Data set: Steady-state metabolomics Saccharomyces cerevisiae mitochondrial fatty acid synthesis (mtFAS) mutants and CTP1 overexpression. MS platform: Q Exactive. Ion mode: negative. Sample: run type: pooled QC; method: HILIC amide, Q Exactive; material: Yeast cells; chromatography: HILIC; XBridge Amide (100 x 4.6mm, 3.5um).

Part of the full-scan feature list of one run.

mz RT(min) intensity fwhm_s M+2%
236.093 8.32 1.2e6 28 -
220.065 8.35 1.0e6 10 -
216.036 8.35 5.1e6 33 -
269.070 8.36 1.4e6 8 -
131.040 8.36 1.2e6 3 -
157.062 8.36 1.1e6 11 -
169.062 8.36 9.7e5 8 -
192.070 8.36 1.5e6 4 -
260.088 8.36 9.9e5 10 -
218.033 8.37 2.0e6 32 -
196.059 8.37 1.3e6 9 -
175.073 8.37 5.1e6 15 -
333.130 8.37 9.6e5 11 -
181.061 8.38 1.5e6 25 -
432.101 8.38 9.7e5 4 -
486.000 8.39 1.3e6 29 -
83.014 8.39 3.9e6 4 -
384.052 8.39 1.2e6 8 -
276.109 8.40 3.1e6 10 -
131.040 8.40 1.3e6 3 -
119.039 8.41 2.0e6 8 -
245.043 8.41 1.8e6 14 -
221.010 8.41 1.9e6 7 -
102.028 8.42 2.5e6 27 -
178.051 8.42 1.4e6 9 -
132.039 8.42 1.0e6 22 -
87.012 8.42 9.9e5 3 -
192.070 8.43 1.9e6 9 -
83.014 8.43 4.7e6 2 -
90.028 8.43 4.0e6 27 -
180.060 8.43 6.4e6 27 -
128.036 8.43 6.2e6 20 -
142.051 8.43 1.4e6 11 -
87.045 8.43 1.2e6 22 -
101.027 8.44 3.6e6 26 -
106.041 8.44 1.4e6 3 -
83.014 8.45 4.7e6 2 -
81.035 8.45 1.1e6 7 -
117.020 8.45 9.8e5 15 -
120.039 8.46 2.1e6 27 -
